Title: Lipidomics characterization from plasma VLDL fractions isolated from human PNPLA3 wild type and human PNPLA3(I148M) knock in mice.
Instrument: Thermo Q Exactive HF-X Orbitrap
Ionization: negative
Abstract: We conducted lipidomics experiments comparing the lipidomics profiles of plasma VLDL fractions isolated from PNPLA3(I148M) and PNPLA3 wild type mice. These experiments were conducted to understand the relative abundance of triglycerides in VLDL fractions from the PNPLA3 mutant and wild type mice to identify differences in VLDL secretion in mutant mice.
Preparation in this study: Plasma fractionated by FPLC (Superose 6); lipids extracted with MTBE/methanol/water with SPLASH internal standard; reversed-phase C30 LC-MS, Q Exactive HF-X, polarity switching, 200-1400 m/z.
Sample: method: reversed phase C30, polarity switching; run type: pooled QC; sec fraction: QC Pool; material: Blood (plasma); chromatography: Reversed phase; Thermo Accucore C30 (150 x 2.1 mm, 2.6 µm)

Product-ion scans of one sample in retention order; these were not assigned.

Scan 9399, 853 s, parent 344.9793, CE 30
68.9945 (8), 112.9845 (38), 131.9005 (7), 200.0066 (8), 208.8671 (7), 280.9830 (100), 325.0326 (10)

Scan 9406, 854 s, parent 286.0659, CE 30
68.9945 (27), 106.9852 (5), 112.9845 (100), 183.9127 (5)

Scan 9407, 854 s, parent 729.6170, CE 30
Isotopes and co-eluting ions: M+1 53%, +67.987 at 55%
108.9128 (93), 128.1168 (87), 154.1604 (79), 187.9649 (98), 214.8172 (91), 283.6959 (100), 360.6977 (89), 364.2393 (91), 404.9397 (100), 471.7383 (92), 679.8301 (90)

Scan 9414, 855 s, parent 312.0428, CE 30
68.9945 (16), 112.9844 (100)

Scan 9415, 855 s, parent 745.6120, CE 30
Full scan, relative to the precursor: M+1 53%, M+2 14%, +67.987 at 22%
58.9690 (7), 65.8909 (8), 65.9289 (8), 65.9559 (6), 84.0681 (7), 84.0711 (7), 162.0748 (7), 168.0418 (11), 255.2329 (34), 281.2486 (100), 282.2527 (55), 289.9654 (7), 311.3071 (7), 388.4124 (7), 627.9769 (7)

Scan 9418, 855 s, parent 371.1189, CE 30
68.9757 (4), 68.9944 (17), 70.0944 (5), 75.9783 (5), 83.1152 (6), 112.9844 (100), 148.1316 (5), 233.1629 (5)

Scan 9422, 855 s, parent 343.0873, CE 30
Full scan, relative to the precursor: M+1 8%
68.9945 (23), 112.9845 (100)

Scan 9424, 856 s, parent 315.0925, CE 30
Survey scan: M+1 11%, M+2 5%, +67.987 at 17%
68.9945 (25), 112.9845 (100)

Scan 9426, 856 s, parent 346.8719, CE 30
58.0825 (12), 77.9980 (10), 108.8630 (13), 119.0528 (12), 128.0092 (33), 130.8318 (11), 133.9213 (12), 150.9482 (11), 163.0628 (11), 188.1886 (13), 220.2073 (12), 224.8265 (29), 227.9799 (13), 248.9597 (15), 248.9731 (100), 284.0486 (12), 289.8687 (12)

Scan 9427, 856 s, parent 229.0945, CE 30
68.9945 (27), 112.9845 (100), 196.9156 (12)

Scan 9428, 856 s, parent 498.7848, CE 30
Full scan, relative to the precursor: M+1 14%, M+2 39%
93.0165 (26), 199.1607 (25), 221.2350 (93), 221.2510 (100), 221.2634 (29), 426.9636 (24), 458.3033 (24)

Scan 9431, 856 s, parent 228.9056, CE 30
68.9945 (26), 112.9845 (100), 196.9155 (13), 228.9057 (8)

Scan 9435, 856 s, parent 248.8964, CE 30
112.9845 (84), 154.9730 (100)

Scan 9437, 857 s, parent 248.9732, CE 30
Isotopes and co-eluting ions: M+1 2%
112.9844 (1), 154.9730 (1), 248.9734 (100)

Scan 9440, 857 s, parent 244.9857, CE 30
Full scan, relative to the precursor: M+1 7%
118.9230 (10), 180.9888 (100)

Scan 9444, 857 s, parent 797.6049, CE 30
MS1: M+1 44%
59.0750 (14), 68.9945 (59), 102.1194 (15), 112.9845 (100), 198.9243 (13), 238.1611 (15), 241.2175 (38), 277.0967 (18), 288.2926 (54), 288.9174 (15), 314.9316 (17), 359.1192 (17), 374.7426 (14), 414.4702 (15), 416.7372 (18), 657.0764 (15), 765.9088 (18)

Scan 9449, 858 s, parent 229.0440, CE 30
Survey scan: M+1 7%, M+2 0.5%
68.9945 (27), 112.9845 (100), 196.9155 (12)

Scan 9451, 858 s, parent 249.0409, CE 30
112.9844 (87), 154.9728 (100)

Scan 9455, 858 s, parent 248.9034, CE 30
112.9846 (71), 154.9730 (100)

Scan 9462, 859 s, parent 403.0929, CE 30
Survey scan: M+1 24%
65.8994 (4), 65.9016 (5), 100.9325 (77), 104.0066 (4), 115.9196 (100), 122.0550 (4), 158.9747 (74), 222.2333 (5), 224.8772 (9), 224.8891 (9), 264.9030 (4), 393.8574 (5)

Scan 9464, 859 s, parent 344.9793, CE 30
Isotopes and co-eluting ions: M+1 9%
68.9947 (7), 112.0558 (5), 112.9844 (24), 171.1104 (6), 280.9832 (100), 291.0308 (6)

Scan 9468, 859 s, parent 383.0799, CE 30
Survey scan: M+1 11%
63.9242 (3), 68.9946 (16), 112.9845 (100), 117.9946 (3), 178.0208 (3), 218.7511 (4), 222.1912 (13), 222.2050 (6), 283.2221 (4)

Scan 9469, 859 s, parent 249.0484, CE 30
112.9844 (73), 154.9728 (100), 249.0463 (55)

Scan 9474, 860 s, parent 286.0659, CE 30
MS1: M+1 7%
68.9945 (25), 112.9845 (100), 183.9130 (4)

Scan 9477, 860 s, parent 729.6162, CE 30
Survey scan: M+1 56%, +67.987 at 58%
65.9589 (19), 100.0122 (19), 121.9355 (17), 126.0613 (18), 202.8475 (17), 215.8427 (17), 221.0847 (100), 221.0981 (47), 478.9001 (21)

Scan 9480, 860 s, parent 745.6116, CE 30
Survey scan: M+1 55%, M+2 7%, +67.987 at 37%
87.0308 (20), 224.7710 (48), 229.9790 (20), 255.2327 (38), 256.2367 (34), 281.2484 (100), 282.2516 (42), 366.1458 (21), 645.1441 (22), 699.3468 (21)

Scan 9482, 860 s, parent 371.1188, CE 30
68.9945 (24), 81.1006 (4), 102.1039 (4), 112.9845 (100), 121.0438 (4), 230.7996 (3), 233.0629 (4), 321.9051 (4), 340.7013 (4), 350.0378 (4), 359.8021 (4)

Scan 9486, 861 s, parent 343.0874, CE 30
68.9946 (24), 112.9845 (100)

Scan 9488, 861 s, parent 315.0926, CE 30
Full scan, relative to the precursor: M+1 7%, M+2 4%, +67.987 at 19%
68.9945 (23), 112.9845 (100)

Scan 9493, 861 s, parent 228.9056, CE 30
68.9945 (26), 112.9845 (100), 196.9155 (6), 228.9056 (4)

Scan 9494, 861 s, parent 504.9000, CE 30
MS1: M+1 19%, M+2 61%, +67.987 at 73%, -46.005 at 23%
63.9972 (22), 97.0112 (18), 99.9605 (23), 221.2003 (100), 221.2156 (36), 312.9266 (25), 360.9266 (22), 390.3395 (23)

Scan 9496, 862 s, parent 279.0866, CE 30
55.9613 (16), 112.9842 (19), 118.9913 (19), 128.0089 (42), 142.9430 (14), 187.1190 (18), 215.1153 (100), 243.1092 (84)

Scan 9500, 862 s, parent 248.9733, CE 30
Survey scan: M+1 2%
112.9846 (1), 154.9729 (1), 248.9734 (100)

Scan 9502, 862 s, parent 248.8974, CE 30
112.9845 (83), 154.9729 (100), 248.9011 (61)

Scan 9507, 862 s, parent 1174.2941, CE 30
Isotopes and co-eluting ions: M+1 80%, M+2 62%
91.0209 (91), 102.1193 (6), 104.0871 (5), 149.0086 (31), 165.0401 (74), 223.0282 (100), 224.0289 (14), 239.2121 (5), 327.7789 (5), 386.8888 (5), 770.6763 (6), 936.6458 (6), 1121.8422 (6)

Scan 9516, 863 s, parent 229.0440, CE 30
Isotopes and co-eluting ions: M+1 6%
68.9945 (29), 112.9845 (100), 196.9155 (6)

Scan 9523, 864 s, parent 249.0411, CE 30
112.9845 (84), 154.9728 (100)

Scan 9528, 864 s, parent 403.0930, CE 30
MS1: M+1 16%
53.0376 (4), 53.9947 (4), 81.9585 (5), 99.1220 (5), 100.9325 (68), 115.9198 (100), 128.0406 (5), 158.9747 (64), 178.2111 (4), 201.1801 (5), 221.9928 (28), 252.7812 (5), 351.1233 (6)

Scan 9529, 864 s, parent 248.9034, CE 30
112.9846 (91), 154.9730 (100)

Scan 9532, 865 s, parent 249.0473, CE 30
112.9845 (65), 154.9729 (100)
